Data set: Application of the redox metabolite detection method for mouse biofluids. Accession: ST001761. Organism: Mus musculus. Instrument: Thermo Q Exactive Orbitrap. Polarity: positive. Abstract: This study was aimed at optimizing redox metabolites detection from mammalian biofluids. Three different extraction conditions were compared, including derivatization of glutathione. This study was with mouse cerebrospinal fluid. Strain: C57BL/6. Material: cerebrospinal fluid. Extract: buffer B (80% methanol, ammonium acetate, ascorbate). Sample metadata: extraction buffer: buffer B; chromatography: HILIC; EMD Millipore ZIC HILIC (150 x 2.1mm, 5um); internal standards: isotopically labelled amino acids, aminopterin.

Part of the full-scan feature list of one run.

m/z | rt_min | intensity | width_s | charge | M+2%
161.056 | 4.38 | 3.3e5 | 18 | - | -
139.050 | 4.41 | 1.5e5 | 23 | - | -
144.085 | 4.43 | 3.3e5 | 18 | - | -
157.170 | 4.43 | 2.5e5 | 54 | - | -
74.096 | 4.48 | 5.1e6 | 11 | - | -
143.081 | 4.51 | 4.8e6 | 20 | - | -
492.404 | 4.51 | 1.5e5 | 261 | - | -
74.096 | 4.53 | 7.4e6 | 8 | - | -
217.082 | 4.53 | 1.6e6 | 21 | 1 | -
199.071 | 4.53 | 5.1e5 | 23 | 1 | -
125.071 | 4.53 | 3.5e5 | 35 | - | -
436.341 | 4.53 | 3.4e5 | 297 | 1 | -
297.180 | 4.53 | 2.3e5 | 27 | 1 | -
191.066 | 4.53 | 1.7e5 | 20 | - | -
573.491 | 4.53 | 1.4e5 | 185 | - | -
392.287 | 4.53 | 1.2e5 | 420 | - | -
167.045 | 4.53 | 1.1e5 | 17 | - | -
239.064 | 4.53 | 1.1e5 | 20 | - | -
74.096 | 4.61 | 4.9e6 | 8 | - | -
129.105 | 4.66 | 6.0e5 | 8 | - | -
141.113 | 4.66 | 1.8e5 | 21 | - | -
192.087 | 4.66 | 1.6e5 | 20 | - | -
114.066 | 4.76 | 5.3e6 | 17 | 1 | 1
166.086 | 4.76 | 1.9e6 | 9 | - | -
129.105 | 4.76 | 1.4e6 | 6 | - | -
188.055 | 4.76 | 2.6e5 | 20 | - | -
227.125 | 4.76 | 2.6e5 | 15 | - | -
129.066 | 4.78 | 1.7e5 | 21 | - | -
136.048 | 4.78 | 1.2e5 | 15 | - | -
74.096 | 4.89 | 6.1e6 | 6 | - | -
242.066 | 4.89 | 2.4e5 | 27 | 1 | -
141.066 | 4.89 | 1.7e5 | 27 | - | -
176.113 | 4.91 | 4.4e6 | 20 | - | -
166.086 | 4.91 | 2.6e6 | 14 | 1 | -
129.105 | 4.91 | 2.2e6 | 9 | - | -
120.081 | 4.91 | 1.6e6 | 20 | 1 | -
201.087 | 4.91 | 7.7e5 | 35 | - | -
158.117 | 4.91 | 4.3e5 | 20 | 1 | -
175.110 | 4.91 | 3.3e5 | 20 | - | -
223.069 | 4.91 | 3.3e5 | 20 | 1 | -
150.076 | 4.91 | 3.0e5 | 26 | - | -
128.101 | 4.91 | 1.5e5 | 20 | - | -
241.154 | 4.91 | 1.5e5 | 27 | - | -
137.046 | 5.01 | 3.4e5 | 6 | - | -
317.097 | 5.04 | 4.1e5 | 26 | - | -
185.056 | 5.04 | 1.5e5 | 24 | - | -
148.060 | 5.16 | 2.5e5 | 45 | - | -
137.046 | 5.24 | 1.1e6 | 20 | 1 | -
245.998 | 5.24 | 1.9e5 | 24 | - | -
112.050 | 5.26 | 2.0e5 | 21 | - | -
139.119 | 5.36 | 6.8e5 | 6 | - | -
173.092 | 5.39 | 2.3e6 | 21 | 1 | -
129.066 | 5.49 | 8.2e5 | 23 | 1 | -
111.055 | 5.49 | 6.1e5 | 23 | - | -
74.096 | 5.51 | 5.8e6 | 24 | - | -
86.096 | 5.51 | 1.3e5 | 27 | - | -
139.119 | 5.54 | 1.7e6 | 11 | - | -
132.102 | 5.56 | 5.3e5 | 24 | - | -
144.102 | 5.56 | 5.3e5 | 20 | 1 | -
114.091 | 5.66 | 5.2e5 | 11 | - | -
130.159 | 5.76 | 1.6e6 | 249 | - | -
185.092 | 5.76 | 1.5e5 | 20 | - | -
74.096 | 5.79 | 5.4e6 | 6 | - | -
76.076 | 5.79 | 5.7e5 | 17 | 1 | -
128.953 | 5.79 | 3.8e5 | 63 | - | -
219.097 | 5.79 | 2.0e5 | 14 | - | -
151.144 | 5.79 | 1.6e5 | 17 | - | -
277.102 | 5.84 | 1.4e5 | 21 | - | -
204.123 | 5.89 | 1.0e6 | 20 | 1 | -
259.092 | 5.89 | 2.0e5 | 26 | 1 | -
139.119 | 5.94 | 1.8e6 | 24 | - | -
118.086 | 5.94 | 8.0e5 | 8 | - | -
271.092 | 5.94 | 3.4e5 | 23 | 1 | -
173.056 | 5.99 | 1.9e5 | 33 | - | -
231.097 | 5.99 | 1.7e5 | 27 | - | -
218.113 | 5.99 | 1.2e5 | 36 | - | -
92.110 | 6.02 | 3.4e5 | 21 | - | -
118.086 | 6.12 | 1.3e6 | 14 | 1 | -
74.096 | 6.14 | 5.0e6 | 14 | - | -
150.058 | 6.14 | 6.1e5 | 18 | 1 | 6
242.113 | 6.14 | 6.0e5 | 17 | 1 | -
172.060 | 6.14 | 2.1e5 | 17 | - | -
133.032 | 6.14 | 1.2e5 | 17 | - | -
156.072 | 6.17 | 1.3e6 | 18 | - | -
189.087 | 6.17 | 1.3e6 | 17 | 1 | -
211.069 | 6.17 | 3.2e5 | 14 | - | -
205.097 | 6.19 | 1.2e6 | 20 | 1 | -
138.049 | 6.19 | 4.0e5 | 20 | - | -
188.071 | 6.22 | 1.3e6 | 20 | 1 | -
130.050 | 6.22 | 5.4e5 | 20 | 1 | -
170.970 | 6.24 | 5.0e5 | 21 | - | -
189.039 | 6.24 | 2.8e5 | 20 | - | -
130.159 | 6.27 | 1.5e6 | 29 | - | -
233.003 | 6.27 | 6.1e5 | 27 | 1 | -
129.018 | 6.27 | 1.1e5 | 17 | - | -
120.065 | 6.34 | 1.7e5 | 27 | - | -
74.096 | 6.37 | 5.3e6 | 20 | - | -
203.103 | 6.37 | 1.2e6 | 20 | 1 | -
144.982 | 6.37 | 3.7e5 | 163 | - | -
139.050 | 6.37 | 2.8e5 | 21 | - | -
102.055 | 6.37 | 1.7e5 | 29 | - | -
254.985 | 6.39 | 1.1e5 | 32 | - | -
221.110 | 6.49 | 2.0e5 | 12 | 1 | -
112.050 | 6.49 | 1.5e5 | 21 | - | -
138.055 | 6.49 | 1.3e5 | 20 | - | -
199.063 | 6.49 | 1.1e5 | 18 | - | -
159.076 | 6.57 | 2.8e5 | 24 | 1 | -
244.092 | 6.57 | 1.8e5 | 21 | - | -
141.066 | 6.59 | 2.1e5 | 23 | - | -
114.091 | 6.64 | 5.1e5 | 23 | - | -
245.160 | 6.69 | 1.3e5 | 20 | - | -
204.087 | 6.72 | 1.6e5 | 66 | - | -
224.113 | 6.72 | 1.5e5 | 24 | - | -
229.154 | 6.72 | 1.4e5 | 21 | - | -
367.143 | 6.72 | 1.1e5 | 20 | - | -
130.159 | 6.82 | 1.3e6 | 35 | - | -
282.119 | 6.82 | 2.3e5 | 21 | 1 | -
128.953 | 6.85 | 4.7e5 | 44 | - | -
257.074 | 6.95 | 1.4e5 | 23 | - | -
203.139 | 7.00 | 1.5e5 | 20 | - | -
244.079 | 7.02 | 1.9e5 | 47 | - | -
185.165 | 7.02 | 1.3e5 | 38 | - | -
170.092 | 7.05 | 7.3e5 | 21 | - | -
177.051 | 7.05 | 1.3e5 | 20 | - | -
124.100 | 7.12 | 9.4e5 | 18 | - | -
114.091 | 7.12 | 5.1e5 | 12 | - | -
118.086 | 7.12 | 4.0e5 | 20 | - | -
77.091 | 7.12 | 2.0e5 | 20 | - | -
238.099 | 7.17 | 7.8e5 | 29 | 1 | 31
122.084 | 7.17 | 7.5e5 | 6 | - | -
122.084 | 7.27 | 4.6e6 | 8 | - | -
150.998 | 7.30 | 4.8e5 | 23 | - | -
114.091 | 7.32 | 5.0e5 | 12 | - | -
145.099 | 7.32 | 1.7e5 | 8 | - | -
122.084 | 7.40 | 6.9e6 | 12 | - | -
74.096 | 7.40 | 4.8e6 | 38 | - | -
116.071 | 7.40 | 2.1e5 | 20 | - | -
121.081 | 7.45 | 2.5e5 | 20 | - | -
75.076 | 7.45 | 2.3e5 | 18 | - | -
247.092 | 7.47 | 3.4e5 | 20 | 1 | -
165.055 | 7.47 | 2.7e5 | 23 | - | -
130.067 | 7.47 | 1.3e5 | 20 | - | -
74.096 | 7.50 | 5.7e6 | 9 | - | -
182.081 | 7.50 | 1.1e6 | 20 | 1 | -
221.110 | 7.50 | 2.6e5 | 20 | - | -
236.014 | 7.50 | 2.2e5 | 24 | - | -
136.076 | 7.50 | 2.2e5 | 21 | 1 | -
115.123 | 7.50 | 1.2e5 | 71 | - | -
192.108 | 7.52 | 2.1e6 | 20 | - | -
130.159 | 7.52 | 1.4e6 | 39 | - | -
174.085 | 7.52 | 4.5e5 | 21 | - | -
145.099 | 7.52 | 4.3e5 | 18 | - | -
189.123 | 7.52 | 1.6e5 | 18 | - | -
191.105 | 7.52 | 1.3e5 | 18 | - | -
74.096 | 7.55 | 5.4e6 | 15 | - | -
241.154 | 7.55 | 1.3e5 | 21 | 1 | -
135.101 | 7.57 | 4.0e5 | 23 | - | -
189.087 | 7.65 | 2.2e5 | 21 | 1 | -
118.123 | 7.65 | 1.7e5 | 23 | - | -
122.081 | 7.68 | 1.9e5 | 24 | - | -
146.081 | 7.75 | 1.8e5 | 18 | - | -
130.159 | 7.78 | 1.3e6 | 42 | - | -
229.154 | 7.78 | 1.3e5 | 20 | - | -
161.092 | 7.80 | 1.5e5 | 20 | - | -
249.108 | 7.90 | 3.7e5 | 12 | 1 | -
258.044 | 7.90 | 3.4e5 | 18 | - | -
261.108 | 7.90 | 3.2e5 | 13 | 1 | -
339.264 | 7.90 | 1.5e5 | 75 | - | -
162.112 | 7.93 | 4.7e6 | 13 | 1 | -
89.034 | 7.93 | 2.5e6 | 18 | 1 | -
203.066 | 7.93 | 9.2e5 | 13 | 1 | -
185.056 | 7.93 | 3.2e5 | 13 | - | -
194.084 | 7.93 | 2.6e5 | 33 | 1 | -
263.000 | 7.95 | 1.1e5 | 25 | - | -
172.067 | 7.98 | 5.8e6 | 7 | - | -
166.053 | 7.98 | 2.9e6 | 7 | - | -
114.091 | 8.00 | 5.6e5 | 56 | - | -
160.133 | 8.03 | 2.9e5 | 15 | - | -
166.053 | 8.05 | 3.6e6 | 9 | 1 | 5
175.108 | 8.05 | 1.4e6 | 15 | 1 | -
149.027 | 8.05 | 4.1e5 | 13 | - | -
303.049 | 8.05 | 3.7e5 | 13 | 1 | -
174.063 | 8.05 | 3.6e5 | 13 | - | -
188.035 | 8.05 | 2.9e5 | 15 | - | -
297.097 | 8.05 | 2.0e5 | 15 | - | -
175.071 | 8.05 | 1.9e5 | 19 | - | -
340.047 | 8.05 | 1.6e5 | 19 | - | -
311.028 | 8.05 | 1.2e5 | 19 | - | -
146.117 | 8.05 | 1.2e5 | 16 | - | -
717.060 | 8.05 | 1.1e5 | 22 | - | -
172.067 | 8.08 | 7.5e6 | 9 | - | -
298.093 | 8.08 | 7.6e5 | 15 | 1 | -
154.043 | 8.08 | 6.9e5 | 13 | - | -
171.064 | 8.08 | 3.6e5 | 13 | - | -
713.066 | 8.08 | 2.5e5 | 21 | - | -
325.031 | 8.08 | 2.3e5 | 15 | - | -
715.063 | 8.08 | 2.2e5 | 21 | - | -
295.050 | 8.08 | 2.1e5 | 19 | 1 | 14
338.049 | 8.08 | 1.8e5 | 19 | - | -
326.125 | 8.10 | 6.1e5 | 16 | 1 | -
711.069 | 8.10 | 2.0e5 | 21 | - | -
325.128 | 8.10 | 1.6e5 | 16 | - | -
709.072 | 8.10 | 1.1e5 | 21 | - | -
74.096 | 8.13 | 6.6e6 | 33 | - | -
212.095 | 8.13 | 5.0e6 | 27 | 1 | 4
194.049 | 8.13 | 5.8e5 | 16 | - | -
171.113 | 8.13 | 5.3e5 | 292 | - | -
190.107 | 8.13 | 4.1e5 | 36 | - | -
239.139 | 8.13 | 4.1e5 | 176 | - | -
104.071 | 8.13 | 3.9e5 | 84 | - | -
365.173 | 8.13 | 2.8e5 | 13 | - | -
284.196 | 8.13 | 2.6e5 | 51 | - | -
317.032 | 8.13 | 2.2e5 | 24 | 1 | 13
339.027 | 8.15 | 3.0e5 | 22 | 1 | -
333.010 | 8.15 | 1.6e5 | 21 | - | -
203.139 | 8.15 | 1.6e5 | 15 | - | -
113.071 | 8.15 | 1.1e5 | 7 | - | -
181.008 | 8.18 | 8.2e5 | 31 | - | -
284.981 | 8.20 | 1.4e5 | 28 | - | -
74.096 | 8.28 | 5.2e6 | 8 | - | -
277.089 | 8.28 | 2.5e5 | 15 | 1 | -
276.144 | 8.28 | 1.7e5 | 14 | 1 | -
250.051 | 8.28 | 1.1e5 | 53 | - | -
205.068 | 8.38 | 1.1e6 | 20 | - | -
248.112 | 8.50 | 1.4e5 | 12 | - | -
219.097 | 8.53 | 2.1e5 | 21 | 1 | -
263.073 | 8.58 | 7.8e5 | 20 | 1 | -
354.077 | 8.58 | 1.2e5 | 15 | - | -
310.113 | 8.60 | 6.6e5 | 15 | 1 | -
203.066 | 8.60 | 1.1e5 | 20 | - | -
332.095 | 8.63 | 4.6e5 | 17 | 1 | -
274.092 | 8.63 | 2.8e5 | 18 | 1 | -
292.102 | 8.63 | 2.6e5 | 17 | 1 | -
351.158 | 8.70 | 1.1e5 | 15 | - | -
441.162 | 8.73 | 2.1e6 | 14 | 1 | 3
120.065 | 8.73 | 1.4e6 | 15 | 1 | -
125.076 | 8.73 | 6.4e5 | 17 | - | -
102.055 | 8.73 | 1.9e5 | 15 | - | -
74.096 | 8.75 | 6.6e6 | 9 | - | -
178.059 | 8.75 | 1.2e6 | 8 | - | -
157.080 | 8.75 | 6.0e5 | 23 | - | -
493.350 | 8.75 | 1.4e5 | 30 | - | -
177.051 | 8.75 | 1.2e5 | 17 | - | -
90.055 | 8.78 | 3.6e5 | 6 | - | -
110.071 | 8.80 | 3.8e5 | 21 | 1 | -
165.088 | 8.85 | 9.8e6 | 21 | - | -
156.077 | 8.85 | 9.2e6 | 23 | - | -
187.070 | 8.85 | 1.4e6 | 14 | - | -
118.079 | 8.85 | 1.3e6 | 15 | - | -
178.058 | 8.85 | 1.2e6 | 8 | 1 | -
164.085 | 8.85 | 4.4e5 | 21 | - | -
383.115 | 8.85 | 3.0e5 | 26 | 1 | -
164.091 | 8.85 | 2.0e5 | 21 | - | -
132.070 | 8.85 | 1.9e5 | 11 | - | -
219.026 | 8.85 | 1.8e5 | 35 | - | -
128.953 | 8.85 | 1.3e5 | 36 | - | -
203.052 | 8.88 | 8.1e6 | 29 | 1 | 1
234.077 | 8.88 | 1.0e6 | 30 | 1 | 4
244.079 | 8.88 | 7.0e5 | 30 | 1 | -
154.059 | 8.88 | 3.0e5 | 9 | - | -
136.048 | 8.88 | 2.0e5 | 11 | - | -
521.381 | 8.88 | 1.8e5 | 29 | - | -
165.051 | 8.90 | 1.6e5 | 32 | - | -
74.096 | 8.93 | 7.7e6 | 12 | - | -
90.055 | 8.95 | 1.4e6 | 11 | 1 | -
132.071 | 8.95 | 3.6e5 | 14 | - | -
132.081 | 8.95 | 2.1e5 | 15 | - | -
302.070 | 8.95 | 1.8e5 | 33 | - | -
281.029 | 8.95 | 1.1e5 | 14 | - | -
261.120 | 8.95 | 1.1e5 | 36 | - | -
132.077 | 8.98 | 5.3e7 | 17 | 1 | -
133.080 | 8.98 | 2.0e6 | 15 | 1 | -
391.101 | 8.98 | 8.2e5 | 14 | 1 | -
133.074 | 8.98 | 4.7e5 | 15 | - | -
255.145 | 8.98 | 2.4e5 | 14 | - | -
94.062 | 8.98 | 2.3e5 | 15 | - | -
390.105 | 8.98 | 2.0e5 | 14 | - | -
386.146 | 8.98 | 1.6e5 | 24 | - | -
407.075 | 8.98 | 1.4e5 | 12 | - | -
74.096 | 9.00 | 7.8e6 | 5 | 1 | -
258.110 | 9.00 | 6.7e5 | 14 | 1 | -
307.026 | 9.00 | 6.7e5 | 27 | 1 | 5
132.072 | 9.00 | 3.3e5 | 11 | - | -
114.066 | 9.00 | 2.9e5 | 17 | - | -
306.029 | 9.00 | 1.9e5 | 15 | - | -
132.036 | 9.00 | 1.1e5 | 11 | - | -
117.139 | 9.00 | 1.1e5 | 145 | - | -
90.055 | 9.03 | 1.3e6 | 7 | - | -
390.051 | 9.03 | 1.7e5 | 15 | 1 | -
180.086 | 9.03 | 1.3e5 | 42 | - | -
198.097 | 9.03 | 1.1e5 | 36 | - | -
406.028 | 9.03 | 1.1e5 | 12 | - | -
84.044 | 9.05 | 8.8e5 | 6 | - | -
129.066 | 9.08 | 3.3e5 | 18 | - | -
231.982 | 9.08 | 2.9e5 | 18 | - | -
147.070 | 9.10 | 3.8e5 | 7 | - | -
130.044 | 9.10 | 3.5e5 | 6 | - | -
102.128 | 9.10 | 3.5e5 | 172 | - | -
159.998 | 9.10 | 2.8e5 | 13 | - | -
169.986 | 9.10 | 2.5e5 | 18 | - | -
126.022 | 9.13 | 8.5e5 | 18 | - | -
130.045 | 9.13 | 4.7e5 | 10 | - | -
147.070 | 9.13 | 4.4e5 | 9 | - | -
440.976 | 9.13 | 1.3e5 | 15 | - | -
217.129 | 9.15 | 3.8e5 | 16 | 1 | -
400.033 | 9.15 | 1.6e5 | 18 | - | -
316.054 | 9.15 | 1.4e5 | 13 | - | -
147.028 | 9.15 | 1.4e5 | 19 | - | -
365.086 | 9.15 | 1.3e5 | 13 | - | -
130.010 | 9.15 | 1.3e5 | 18 | - | -
349.108 | 9.15 | 1.2e5 | 10 | - | -
130.089 | 9.15 | 1.1e5 | 12 | - | -
130.050 | 9.20 | 7.4e7 | 16 | 1 | 1
148.073 | 9.20 | 6.7e5 | 16 | 1 | -
139.123 | 9.20 | 6.7e5 | 44 | - | -
131.047 | 9.20 | 2.4e5 | 18 | - | -
183.149 | 9.20 | 1.7e5 | 35 | - | -
338.036 | 9.20 | 1.6e5 | 10 | - | -
147.076 | 9.23 | 8.6e7 | 16 | 1 | 1
74.096 | 9.23 | 1.0e7 | 18 | 1 | -
148.080 | 9.23 | 4.9e6 | 16 | 1 | 1
84.044 | 9.23 | 3.1e6 | 16 | 1 | -
101.071 | 9.23 | 9.0e5 | 16 | 1 | -
114.091 | 9.23 | 7.3e5 | 77 | - | -
135.101 | 9.23 | 5.2e5 | 102 | - | -
337.096 | 9.23 | 3.4e5 | 15 | 1 | 15
331.092 | 9.23 | 2.4e5 | 15 | - | -
102.055 | 9.23 | 1.7e5 | 19 | - | -
225.053 | 9.23 | 1.4e5 | 16 | - | -
309.129 | 9.23 | 1.4e5 | 9 | - | -
499.144 | 9.23 | 1.2e5 | 12 | - | -
171.076 | 9.25 | 6.6e5 | 19 | 1 | -
113.107 | 9.25 | 3.1e5 | 132 | - | -
337.109 | 9.25 | 2.5e5 | 13 | - | -
185.032 | 9.28 | 8.2e5 | 15 | 1 | 9
359.091 | 9.28 | 4.6e5 | 13 | 1 | -
315.127 | 9.28 | 4.1e5 | 13 | 1 | -
315.114 | 9.28 | 2.8e5 | 13 | 1 | 14
207.014 | 9.28 | 1.8e5 | 16 | - | -
147.067 | 9.28 | 1.4e5 | 19 | - | -
226.049 | 9.28 | 1.2e5 | 16 | - | -
130.042 | 9.28 | 1.2e5 | 21 | - | -
169.058 | 9.30 | 1.3e7 | 13 | 1 | 1
74.096 | 9.30 | 8.2e6 | 7 | - | -
151.048 | 9.30 | 2.1e6 | 13 | 1 | -
191.040 | 9.30 | 1.8e6 | 16 | 1 | -
152.032 | 9.30 | 1.2e6 | 12 | 1 | -
353.074 | 9.30 | 1.9e5 | 15 | - | -
210.072 | 9.30 | 1.8e5 | 15 | - | -
505.147 | 9.30 | 1.4e5 | 10 | - | -
527.142 | 9.30 | 1.4e5 | 12 | - | -
521.125 | 9.30 | 1.3e5 | 13 | - | -
147.125 | 9.30 | 1.3e5 | 16 | - | -
249.108 | 9.30 | 1.1e5 | 22 | - | -
170.055 | 9.30 | 1.1e5 | 13 | - | -
234.077 | 9.33 | 5.3e5 | 12 | 1 | -
250.050 | 9.33 | 1.7e5 | 7 | - | -
213.022 | 9.35 | 1.2e5 | 14 | - | -
128.953 | 9.38 | 3.1e5 | 6 | - | -
365.105 | 9.38 | 1.8e5 | 18 | - | -
256.092 | 9.40 | 1.2e5 | 14 | - | -
278.124 | 9.43 | 1.7e5 | 21 | - | -
144.982 | 9.45 | 2.9e5 | 509 | - | -
364.121 | 9.53 | 1.6e5 | 8 | - | -
135.102 | 9.58 | 4.0e5 | 17 | - | -
162.076 | 9.58 | 1.3e5 | 29 | - | -
227.114 | 9.60 | 4.6e5 | 15 | 1 | -
74.096 | 9.65 | 6.4e6 | 8 | - | -
154.074 | 9.68 | 9.8e5 | 15 | - | -
106.050 | 9.68 | 2.7e5 | 17 | - | -
150.014 | 9.68 | 2.0e5 | 17 | - | -
136.064 | 9.68 | 1.6e5 | 11 | - | -
139.123 | 9.81 | 7.0e5 | 21 | - | -
182.165 | 9.83 | 1.9e5 | 99 | - | -
184.073 | 9.86 | 5.3e5 | 14 | 1 | -
139.055 | 9.86 | 2.3e5 | 15 | - | -
198.085 | 9.88 | 4.7e5 | 17 | 1 | -
183.019 | 9.88 | 1.2e5 | 15 | - | -
176.103 | 9.91 | 5.9e5 | 16 | 1 | -
114.091 | 9.91 | 5.3e5 | 37 | - | -
159.076 | 9.91 | 5.1e5 | 17 | 1 | -
399.144 | 9.91 | 1.5e5 | 19 | 1 | -
146.980 | 9.91 | 1.4e5 | 310 | - | -
184.181 | 9.91 | 1.4e5 | 78 | - | -
141.051 | 9.98 | 1.1e5 | 353 | - | -
74.096 | 10.04 | 9.3e6 | 13 | 1 | -
156.077 | 10.04 | 1.0e6 | 17 | 1 | -
241.129 | 10.04 | 1.0e6 | 15 | 1 | -
132.077 | 10.04 | 1.6e5 | 6 | - | -
166.071 | 10.12 | 1.8e6 | 24 | 1 | -
212.043 | 10.12 | 6.7e5 | 13 | - | -
210.035 | 10.12 | 1.3e5 | 24 | - | -
74.096 | 10.15 | 8.2e6 | 11 | - | -
276.119 | 10.15 | 4.7e5 | 15 | 1 | -
132.077 | 10.15 | 3.2e5 | 15 | - | -
216.014 | 10.15 | 1.2e5 | 13 | - | -
234.025 | 10.15 | 1.1e5 | 13 | - | -
128.953 | 10.26 | 5.7e5 | 70 | - | -
135.102 | 10.26 | 3.8e5 | 111 | - | -
232.129 | 10.26 | 1.9e5 | 15 | - | -
